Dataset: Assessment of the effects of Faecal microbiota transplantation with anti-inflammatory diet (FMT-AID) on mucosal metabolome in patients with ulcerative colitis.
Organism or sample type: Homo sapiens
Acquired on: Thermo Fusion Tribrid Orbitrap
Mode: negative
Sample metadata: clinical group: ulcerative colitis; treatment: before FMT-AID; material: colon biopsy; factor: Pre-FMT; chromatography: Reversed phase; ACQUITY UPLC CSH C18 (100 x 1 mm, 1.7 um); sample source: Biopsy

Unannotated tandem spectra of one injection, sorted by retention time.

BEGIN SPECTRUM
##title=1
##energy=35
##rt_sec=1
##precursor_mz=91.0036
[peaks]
53.530 (83),
55.143 (81),
57.466 (82),
62.740 (76),
81.472 (94),
89.429 (100)
END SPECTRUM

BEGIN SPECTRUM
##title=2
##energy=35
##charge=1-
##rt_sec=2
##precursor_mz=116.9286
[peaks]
73.029 (3),
99.925 (100),
116.928 (95)
END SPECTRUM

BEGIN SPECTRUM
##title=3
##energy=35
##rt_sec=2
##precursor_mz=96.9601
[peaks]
78.958 (24),
79.957 (36),
96.959 (100)
END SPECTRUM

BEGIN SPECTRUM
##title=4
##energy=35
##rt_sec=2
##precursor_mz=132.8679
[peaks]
75.008 (1),
76.917 (1),
100.933 (3),
115.003 (2),
115.920 (4),
132.867 (100)
END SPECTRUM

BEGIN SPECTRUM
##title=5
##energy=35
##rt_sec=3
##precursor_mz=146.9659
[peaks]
54.611 (12),
55.446 (14),
56.334 (14),
58.595 (12),
62.113 (11),
66.486 (13),
68.132 (12),
79.904 (12),
89.350 (13),
97.847 (12),
102.948 (100),
125.365 (12),
146.965 (16)
END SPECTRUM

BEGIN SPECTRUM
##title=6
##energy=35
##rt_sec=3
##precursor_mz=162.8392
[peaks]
78.046 (2),
81.086 (2),
106.005 (2),
142.176 (2),
145.890 (3),
162.838 (100)
END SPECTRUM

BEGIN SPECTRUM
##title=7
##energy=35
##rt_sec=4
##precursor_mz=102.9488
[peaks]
59.058 (89),
60.112 (82),
65.235 (82),
65.814 (67),
69.094 (100),
79.683 (75),
87.600 (73)
END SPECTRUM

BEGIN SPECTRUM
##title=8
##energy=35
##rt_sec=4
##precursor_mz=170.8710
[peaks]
102.956 (4),
125.872 (5),
126.880 (100)
END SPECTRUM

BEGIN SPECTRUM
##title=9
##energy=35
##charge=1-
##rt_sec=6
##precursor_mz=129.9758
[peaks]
53.002 (10),
61.988 (100),
88.040 (13),
104.130 (9),
111.844 (11),
121.878 (10)
END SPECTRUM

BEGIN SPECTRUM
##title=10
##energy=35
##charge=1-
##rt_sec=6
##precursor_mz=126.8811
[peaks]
56.062 (100),
68.977 (91),
76.108 (90),
95.091 (98),
109.999 (86),
114.051 (92)
END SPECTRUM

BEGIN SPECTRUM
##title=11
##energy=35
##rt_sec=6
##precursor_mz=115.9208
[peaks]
54.520 (17),
56.168 (15),
61.805 (19),
62.758 (17),
73.350 (17),
75.570 (15),
99.925 (100),
104.995 (19),
113.525 (21),
115.920 (89)
END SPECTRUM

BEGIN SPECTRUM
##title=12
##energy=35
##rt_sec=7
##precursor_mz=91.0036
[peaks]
57.319 (89),
61.651 (100),
65.960 (85),
68.736 (88),
84.441 (100)
END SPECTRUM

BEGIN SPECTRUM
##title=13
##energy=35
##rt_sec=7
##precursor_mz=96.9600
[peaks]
78.958 (23),
79.957 (36),
96.959 (100)
END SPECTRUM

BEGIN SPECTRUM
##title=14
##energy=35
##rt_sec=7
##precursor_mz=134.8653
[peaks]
71.893 (1),
88.004 (2),
89.024 (3),
92.025 (5),
134.865 (100)
END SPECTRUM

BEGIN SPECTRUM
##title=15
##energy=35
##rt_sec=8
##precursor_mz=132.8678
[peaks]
73.952 (2),
78.958 (3),
96.969 (4),
100.933 (3),
115.920 (7),
132.867 (100)
END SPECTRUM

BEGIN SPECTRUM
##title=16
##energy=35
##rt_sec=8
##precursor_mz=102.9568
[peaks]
50.104 (92),
54.179 (84),
75.567 (100),
79.804 (84),
81.561 (82),
85.978 (79),
91.113 (81),
94.819 (84),
95.294 (85)
END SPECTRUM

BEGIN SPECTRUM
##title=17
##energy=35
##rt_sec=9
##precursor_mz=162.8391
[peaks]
88.056 (2),
145.890 (3),
146.908 (2),
162.838 (100)
END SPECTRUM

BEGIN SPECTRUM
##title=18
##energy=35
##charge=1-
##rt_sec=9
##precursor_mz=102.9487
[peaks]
64.906 (73),
72.511 (88),
75.886 (100),
78.092 (78),
83.527 (82),
90.531 (81)
END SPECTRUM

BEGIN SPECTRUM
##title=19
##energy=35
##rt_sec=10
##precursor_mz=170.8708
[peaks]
102.956 (4),
125.872 (5),
126.880 (100)
END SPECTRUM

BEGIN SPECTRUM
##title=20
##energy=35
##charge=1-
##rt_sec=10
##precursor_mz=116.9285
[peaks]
73.029 (3),
99.925 (94),
116.928 (100)
END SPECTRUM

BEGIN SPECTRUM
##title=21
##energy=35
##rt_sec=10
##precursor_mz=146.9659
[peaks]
51.005 (2),
54.971 (3),
61.988 (100),
102.948 (16),
118.018 (3),
125.019 (3),
146.965 (6)
END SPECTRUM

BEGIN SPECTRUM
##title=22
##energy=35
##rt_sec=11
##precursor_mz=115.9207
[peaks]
53.080 (15),
98.024 (30),
99.925 (82),
104.851 (15),
115.920 (100)
END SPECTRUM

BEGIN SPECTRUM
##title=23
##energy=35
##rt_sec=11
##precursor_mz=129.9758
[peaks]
61.988 (100),
84.927 (10),
88.040 (33),
114.997 (10),
122.118 (10)
END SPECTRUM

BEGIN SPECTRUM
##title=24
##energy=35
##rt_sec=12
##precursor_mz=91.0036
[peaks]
50.455 (64),
65.131 (70),
78.742 (72),
84.141 (72),
86.108 (69),
87.101 (100)
END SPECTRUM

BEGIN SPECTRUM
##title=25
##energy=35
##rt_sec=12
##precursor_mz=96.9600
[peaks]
78.958 (24),
79.957 (39),
96.959 (100)
END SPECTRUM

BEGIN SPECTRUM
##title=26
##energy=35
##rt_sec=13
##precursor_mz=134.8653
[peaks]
73.919 (2),
89.024 (3),
92.025 (10),
134.864 (100)
END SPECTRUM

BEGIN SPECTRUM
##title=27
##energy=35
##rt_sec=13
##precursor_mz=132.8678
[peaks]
56.037 (2),
78.958 (2),
96.969 (2),
100.933 (4),
115.920 (6),
119.139 (2),
132.867 (100)
END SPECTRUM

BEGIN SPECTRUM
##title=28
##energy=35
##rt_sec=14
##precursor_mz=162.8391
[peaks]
119.049 (5),
120.142 (2),
145.890 (4),
162.838 (100)
END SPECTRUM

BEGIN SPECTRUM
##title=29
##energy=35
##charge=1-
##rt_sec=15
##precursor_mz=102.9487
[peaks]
53.682 (100),
54.516 (86),
57.457 (79),
57.983 (78),
60.636 (84),
61.317 (80),
61.629 (85),
64.141 (81),
64.212 (96),
66.735 (76),
71.101 (91),
75.821 (86),
76.135 (90),
76.729 (81),
77.048 (81),
77.407 (79),
89.184 (80),
90.169 (94),
92.284 (84)
END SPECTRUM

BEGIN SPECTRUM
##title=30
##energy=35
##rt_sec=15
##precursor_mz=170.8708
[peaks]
102.956 (6),
125.872 (7),
126.880 (100)
END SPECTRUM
